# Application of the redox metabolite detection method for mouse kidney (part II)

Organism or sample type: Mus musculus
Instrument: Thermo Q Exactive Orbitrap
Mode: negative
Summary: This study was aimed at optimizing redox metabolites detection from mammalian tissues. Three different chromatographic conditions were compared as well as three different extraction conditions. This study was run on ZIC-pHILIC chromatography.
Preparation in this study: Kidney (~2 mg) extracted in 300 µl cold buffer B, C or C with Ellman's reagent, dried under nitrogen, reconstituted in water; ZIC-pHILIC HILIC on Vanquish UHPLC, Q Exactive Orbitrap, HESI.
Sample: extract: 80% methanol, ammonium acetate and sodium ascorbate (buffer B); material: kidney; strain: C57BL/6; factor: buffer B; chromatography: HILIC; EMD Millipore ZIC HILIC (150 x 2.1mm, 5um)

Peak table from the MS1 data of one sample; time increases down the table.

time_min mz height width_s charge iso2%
2.46 293.052 4.6e5 9 1 -
2.46 384.596 3.9e5 4 2 -
2.46 514.673 3.2e5 6 1 -
2.46 387.203 3.2e5 4 1 -
2.46 129.056 3.0e5 21 - -
2.46 160.077 3.0e5 6 - -
2.46 213.964 2.7e5 9 - -
2.46 99.009 2.5e5 9 - -
2.46 537.665 2.4e5 6 2 -
2.46 378.242 2.1e5 9 - -
2.46 500.657 2.0e5 5 2 -
2.46 234.697 1.9e5 4 - -
2.46 381.124 1.9e5 6 - -
2.46 178.966 1.8e5 6 - -
2.46 412.609 1.6e5 3 - -
2.46 382.551 1.5e5 7 - -
2.46 372.547 1.5e5 4 - -
2.46 320.045 1.5e5 4 - -
2.46 257.024 1.4e5 3 - -
2.46 241.145 1.4e5 6 - -
2.46 262.112 1.3e5 4 - -
2.46 315.023 1.3e5 6 - -
2.46 322.779 1.3e5 5 - -
2.46 169.087 1.3e5 26 - -
2.46 537.161 1.2e5 7 - -
2.46 258.135 1.2e5 4 - -
2.46 185.082 1.1e5 16 - -
2.46 270.171 1.1e5 4 - -
2.46 389.219 1.1e5 6 - -
2.46 193.035 1.1e5 6 - -
2.46 407.281 1.1e5 6 - -
2.46 486.642 1.0e5 6 2 -
2.46 327.136 1.0e5 12 - -
2.46 515.174 9.7e4 7 - -
2.46 512.657 9.5e4 4 - -
2.46 203.002 8.5e4 6 - -
2.46 71.014 8.3e4 10 - -
2.46 314.253 7.9e4 6 - -
2.46 347.135 7.9e4 6 - -
2.46 173.082 7.6e4 6 - -
2.46 234.062 7.4e4 6 - -
2.46 187.098 6.7e4 15 - -
2.48 392.102 4.5e5 6 2 -
2.48 412.117 3.3e5 6 1 23
2.48 487.650 1.2e5 5 2 -
2.48 470.197 1.1e5 4 - -
2.48 377.589 2.3e5 6 - -
2.48 231.588 2.2e5 6 - -
2.48 381.543 1.4e5 6 2 -
2.48 420.625 1.2e5 3 - -
2.48 285.218 1.2e5 5 - -
2.48 499.649 1.0e5 6 2 -
2.48 273.025 9.4e4 8 - -
2.48 322.107 9.1e4 7 - -
2.48 120.013 8.4e4 10 - -
2.48 283.049 7.7e4 5 - -
2.48 233.095 7.6e4 4 - -
2.48 272.169 7.4e4 4 - -
2.48 283.155 6.8e4 4 - -
2.50 553.338 2.3e5 15 1 -
2.50 277.123 1.6e5 12 - -
2.50 850.567 8.5e4 12 - -
2.50 102.056 7.5e4 10 - -
2.50 811.537 7.3e4 13 - -
2.50 806.597 7.1e4 6 - -
2.50 379.213 7.0e4 21 - -
2.53 273.062 1.5e5 14 - -
2.53 892.576 6.6e4 13 - -
2.55 489.195 8.9e4 15 - -
2.55 144.046 1.6e5 10 - -
2.55 224.022 1.6e5 16 - -
2.55 137.024 1.3e5 15 - -
2.55 92.984 7.9e4 12 - -
2.55 828.580 7.4e4 21 - -
2.55 277.168 7.3e4 9 - -
2.57 426.200 9.3e4 9 1 -
2.58 148.044 1.4e5 9 - -
2.58 257.151 8.0e4 17 - -
2.60 872.603 7.4e4 7 - -
2.63 180.034 8.9e4 13 - -
2.63 212.057 8.2e4 24 - -
2.63 202.054 7.0e4 19 - -
2.65 275.041 5.4e5 13 1 -
2.65 145.077 3.7e5 18 - -
2.65 258.062 2.2e5 15 - -
2.65 219.096 2.2e5 19 - -
2.65 229.029 1.6e5 18 - -
2.65 257.050 1.2e5 12 - -
2.65 213.004 1.0e5 10 - -
2.65 165.056 9.0e4 15 - -
2.65 822.582 8.3e4 28 - -
2.68 217.065 2.9e5 19 - -
2.68 159.030 1.8e5 18 - -
2.68 152.983 1.7e5 13 - -
2.68 229.035 1.6e5 12 - -
2.68 161.046 1.4e5 19 - -
2.68 132.075 8.8e4 15 - -
2.68 207.139 7.7e4 55 - -
2.70 173.118 4.0e5 21 - -
2.70 202.018 1.4e5 12 - -
2.70 149.001 1.3e5 12 - -
2.70 238.036 8.8e4 12 - -
2.70 263.041 8.4e4 15 - -
2.70 125.900 8.0e4 24 - -
2.73 245.030 4.2e5 13 - -
2.73 193.070 3.3e5 19 - -
2.73 138.020 1.4e5 50 - -
2.73 236.048 1.4e5 24 - -
2.73 261.025 1.2e5 15 - -
2.73 197.082 9.9e4 22 - -
2.73 247.046 9.2e4 13 - -
2.73 247.112 8.0e4 22 - -
2.73 226.036 7.4e4 15 - -
2.73 346.042 7.0e4 7 - -
2.73 179.989 6.7e4 18 - -
2.75 102.028 7.1e4 7 - -
2.78 214.036 3.9e5 16 - -
2.78 293.151 8.4e4 29 - -
2.80 76.970 6.2e5 90 - -
2.80 220.065 3.0e5 16 - -
2.80 160.044 2.5e5 16 - -
2.80 206.013 2.4e5 15 - -
2.80 429.116 1.7e5 25 - -
2.80 323.062 1.5e5 29 1 -
2.80 269.030 1.2e5 8 - -
2.80 215.140 9.7e4 27 - -
2.80 243.051 9.3e4 14 - -
2.80 102.056 8.0e4 15 - -
2.80 111.009 7.4e4 15 - -
2.80 155.072 6.9e4 6 - -
2.82 305.052 1.5e5 12 - -
2.82 172.106 6.7e4 22 - -
2.82 149.995 6.6e4 29 - -
2.85 357.083 1.1e5 19 - -
2.85 170.046 9.1e4 22 - -
2.85 272.041 9.0e4 17 - -
2.85 161.009 8.7e4 18 - -
2.87 167.035 1.1e5 12 - -
2.87 109.029 9.9e4 12 - -
2.87 147.030 9.2e4 56 - -
2.87 133.014 7.9e4 25 - -
2.89 228.010 7.4e4 13 - -
2.90 233.030 4.7e5 16 1 -
2.90 208.062 9.1e4 10 - -
2.90 227.140 8.3e4 29 - -
2.90 149.097 7.2e4 6 - -
2.92 430.109 2.2e5 25 - -
2.92 186.041 2.5e5 25 - -
2.92 257.067 1.5e5 15 - -
2.92 204.052 7.6e4 22 - -
2.92 148.040 7.4e4 9 - -
2.92 185.118 6.8e4 19 - -
2.92 191.020 6.7e4 12 - -
2.95 398.102 6.8e5 21 1 -
2.95 143.071 1.4e5 102 - -
2.95 273.171 1.0e5 17 - -
2.95 126.002 9.7e4 9 - -
2.95 337.039 7.2e4 17 - -
2.97 244.029 1.2e5 10 - -
2.97 386.073 8.2e4 14 - -
2.97 231.045 8.1e4 18 - -
2.97 135.971 5.4e5 6 - -
2.97 190.054 4.7e5 18 - -
2.97 129.019 3.9e5 28 - -
2.97 114.020 2.5e5 19 - -
2.97 417.120 2.3e5 21 - -
2.97 134.061 2.3e5 16 - -
2.97 273.025 1.9e5 16 - -
2.97 98.001 1.3e5 16 - -
2.97 181.995 9.1e4 12 - -
2.97 217.018 8.7e4 15 - -
2.97 315.160 7.7e4 10 - -
2.97 245.093 7.5e4 11 - -
3.00 188.093 6.7e5 22 1 -
3.00 190.036 3.3e5 18 - -
3.00 172.025 3.0e5 15 - -
3.00 144.030 2.5e5 18 - -
3.00 400.099 2.0e5 19 - -
3.00 291.036 1.4e5 15 - -
3.00 125.024 1.2e5 18 - -
3.00 277.057 1.1e5 17 1 -
3.00 182.010 7.0e4 22 - -
3.00 285.171 6.9e4 4 - -
3.02 122.033 1.9e5 16 - -
3.02 142.051 1.6e5 16 - -
3.02 152.072 9.1e4 19 - -
3.02 185.057 8.6e4 18 - -
3.02 127.040 7.3e4 52 - -
3.05 76.970 6.1e5 33 - -
3.05 188.035 1.1e5 15 - -
3.05 235.109 8.7e4 15 - -
3.05 303.036 8.3e4 14 - -
3.05 200.174 8.2e4 34 - -
3.05 739.514 7.1e4 13 - -
3.07 111.045 8.5e4 21 - -
3.07 370.581 8.2e4 20 - -
3.07 275.104 7.3e4 12 - -
3.07 149.028 7.2e4 12 - -
3.07 185.082 7.1e4 31 - -
3.07 234.081 7.1e4 9 - -
3.09 141.019 1.7e5 16 - -
3.09 72.970 1.7e5 158 - -
3.09 116.929 1.5e5 99 - -
3.09 297.073 1.4e5 16 1 -
3.09 243.135 1.2e5 16 - -
3.09 262.057 1.0e5 13 - -
3.09 265.119 6.8e4 30 - -
3.12 392.102 1.6e5 3 - -
3.12 169.087 1.0e5 62 - -
3.14 259.046 5.0e5 21 - -
3.14 130.033 1.2e5 19 - -
3.14 163.062 9.1e4 68 - -
3.14 228.015 8.6e4 13 - -
3.17 133.087 9.0e4 44 - -
3.19 260.049 7.6e4 10 - -
3.19 260.150 3.4e5 16 - -
3.19 304.079 3.4e5 14 - -
3.19 174.023 2.9e5 22 - -
3.19 99.009 2.6e5 24 - -
3.19 186.017 2.4e5 16 - -
3.19 241.083 2.3e5 12 - -
3.19 188.072 2.0e5 12 - -
3.19 308.099 1.8e5 16 - -
3.19 127.015 1.2e5 12 - -
3.19 143.035 1.2e5 25 - -
3.19 189.113 1.2e5 35 - -
3.19 423.145 1.1e5 16 - -
3.19 381.229 8.4e4 16 - -
3.19 432.182 8.3e4 25 - -
3.19 345.156 6.7e4 15 - -
3.22 169.062 1.5e5 18 - -
3.22 186.114 1.4e5 21 - -
3.22 99.045 1.2e5 16 - -
3.22 148.024 7.4e4 13 - -
3.24 135.971 6.5e5 43 - -
3.24 111.009 6.4e5 12 1 -
3.24 327.072 5.3e5 16 1 -
3.24 201.124 2.5e5 25 - -
3.24 130.999 2.3e5 13 - -
3.24 317.052 9.7e4 13 - -
3.24 169.098 9.5e4 46 - -
3.24 289.050 9.2e4 17 - -
3.24 94.993 8.3e4 62 - -
3.24 433.111 8.0e4 6 - -
3.24 163.025 7.3e4 16 - -
3.24 173.082 6.9e4 28 - -
3.24 127.004 6.9e4 15 - -
3.27 116.960 5.5e5 80 - -
3.27 176.039 5.0e5 15 - -
3.27 174.077 2.2e5 16 - -
3.27 131.035 1.9e5 22 - -
3.27 159.030 1.4e5 19 - -
3.27 284.163 1.3e5 22 - -
3.27 74.025 1.1e5 16 - -
3.27 299.041 9.2e4 14 - -
3.27 292.068 7.4e4 22 - -
3.29 188.002 5.1e5 15 - -
3.29 213.012 2.4e5 24 2 -
3.29 283.057 1.6e5 13 - -
3.29 278.034 1.5e5 30 - -
3.29 202.036 1.5e5 34 - -
3.29 254.031 6.7e4 11 - -
3.32 191.020 4.6e5 18 - -
3.32 119.035 2.5e5 18 - -
3.32 261.025 2.1e5 13 1 -
3.32 200.995 1.7e5 15 - -
3.32 377.037 7.6e4 10 - -
3.32 204.981 7.6e4 13 - -
3.32 279.135 6.9e4 30 - -
3.34 231.078 6.4e5 16 - -
3.34 220.029 2.9e5 15 - -
3.34 186.077 1.3e5 19 - -
3.34 236.024 1.3e5 12 - -
3.34 261.088 9.4e4 16 - -
3.34 522.219 8.6e4 20 - -
3.37 96.977 3.2e5 15 - -
3.37 135.045 7.6e4 66 - -
3.37 139.076 6.7e4 18 - -
3.39 232.081 8.9e4 12 - -
3.39 87.045 6.6e5 12 - -
3.39 204.034 5.2e5 21 - -
3.39 151.051 4.7e5 16 - -
3.39 188.020 4.0e5 16 - -
3.39 321.156 2.8e5 19 - -
3.39 313.057 2.4e5 13 - -
3.39 373.042 1.6e5 12 1 -
3.39 251.104 1.1e5 19 - -
3.39 198.954 8.8e4 61 - -
3.39 266.015 6.8e4 9 - -
3.42 173.009 1.5e5 21 - -
3.42 270.061 6.9e4 12 - -
3.44 212.020 5.5e5 16 - -
3.44 231.135 2.2e5 31 1 -
3.44 316.068 1.4e5 9 1 -
3.44 240.034 1.2e5 12 1 -
3.44 271.046 1.1e5 9 1 -
3.44 345.047 7.6e4 12 - -
3.46 180.034 9.7e4 16 - -
3.46 193.062 8.5e4 15 - -
3.49 138.056 3.2e5 18 - -
3.49 168.030 2.7e5 18 - -
3.49 225.150 2.1e5 23 - -
3.49 372.214 1.1e5 6 1 -
3.49 389.037 7.7e4 12 - -
3.49 179.994 7.0e4 13 - -
3.51 142.051 5.2e5 15 - -
3.51 96.977 3.3e5 9 - -
3.51 250.057 1.8e5 21 - -
3.51 232.925 7.5e4 4 - -
3.54 161.082 1.8e5 16 - -
3.54 194.046 1.1e5 19 - -
3.54 220.887 7.4e4 4 - -
3.56 135.030 6.3e5 15 - -
3.56 145.014 2.4e5 37 - -
3.56 147.066 1.5e5 18 - -
3.56 182.046 1.0e5 12 - -
3.56 382.551 8.8e4 3 - -
3.56 147.030 7.5e4 25 - -
3.59 185.017 6.2e5 13 - -
3.59 283.082 4.4e5 18 1 2
3.59 191.083 3.7e5 18 - -
3.59 71.014 3.0e5 19 - -
3.59 93.035 2.3e5 189 - -
3.59 128.018 1.4e5 18 - -
3.59 114.056 1.3e5 18 - -
3.59 230.067 1.3e5 4 - -
3.59 336.139 1.3e5 13 - -
3.59 221.155 9.3e4 4 - -
3.59 225.186 9.2e4 4 - -
3.59 125.991 9.0e4 18 - -
3.59 228.932 7.6e4 12 - -
3.59 284.041 7.2e4 9 - -
3.59 239.017 6.8e4 13 - -
3.59 222.044 6.7e4 4 - -
3.61 132.929 1.2e5 138 - -
3.61 229.119 1.1e5 19 - -
3.64 158.119 1.8e5 21 - -
3.64 158.028 1.7e5 18 - -
3.64 273.942 8.7e4 16 - -
3.64 113.061 8.5e4 10 - -
3.64 153.986 8.2e4 18 - -
3.64 239.202 7.3e4 6 - -
3.66 371.026 5.9e5 13 1 1
3.66 153.067 3.6e5 16 - -
3.66 304.098 2.1e5 16 1 -
3.66 123.056 2.1e5 18 - -
3.66 364.074 1.2e5 18 - -
3.66 135.056 1.1e5 24 - -
3.66 232.925 8.9e4 4 - -
3.66 394.011 8.6e4 10 - -
3.66 268.992 8.5e4 4 - -
3.66 154.015 8.5e4 27 - -
3.66 238.021 8.2e4 9 - -
3.66 414.097 6.9e4 17 - -
3.66 284.125 6.9e4 22 - -
3.66 298.914 6.8e4 6 - -
3.69 162.023 2.2e5 9 - -
3.69 138.942 2.1e5 113 - -
3.69 269.987 2.0e5 19 - -
3.69 125.996 2.0e5 16 - -
3.69 192.067 8.5e4 15 - -
3.69 224.083 7.5e4 9 - -
3.69 199.098 7.5e4 6 - -
3.69 256.092 7.4e4 17 - -
3.69 227.129 7.4e4 7 - -
3.69 223.028 6.9e4 4 - -
3.71 393.008 4.1e5 12 - -
3.71 96.977 3.7e5 55 - -
3.71 107.934 1.7e5 74 - -
3.71 252.088 1.4e5 15 - -
3.71 96.993 1.3e5 15 - -
3.71 342.567 1.2e5 15 - -
3.71 279.995 1.0e5 14 - -
3.71 295.130 1.0e5 12 - -
3.71 125.900 8.6e4 25 - -
3.71 244.906 8.1e4 25 - -
3.71 278.115 7.9e4 8 - -
3.71 267.146 7.8e4 15 - -
3.71 88.041 7.1e4 9 - -
3.71 283.257 7.0e4 4 - -
3.71 233.060 7.0e4 6 - -
3.71 292.192 6.7e4 7 - -
3.71 275.940 6.7e4 4 - -
3.74 95.980 5.5e5 137 - -
3.74 263.107 4.6e5 25 1 -
3.74 138.020 1.0e5 22 - -
3.74 227.067 8.4e4 9 - -
3.74 340.204 7.5e4 10 - -
3.76 185.019 6.1e5 15 - -
3.76 188.939 1.5e5 70 - -
3.76 143.035 1.2e5 28 - -
3.76 179.989 9.3e4 16 - -
3.76 205.036 7.3e4 9 - -
3.76 131.035 7.2e4 10 - -
3.76 284.125 6.8e4 6 - -
3.79 185.002 4.7e5 7 - -
3.79 135.945 4.5e5 242 - -
3.79 363.573 3.9e5 34 - -
3.79 220.065 2.2e5 21 1 -
3.79 103.999 2.2e5 87 - -
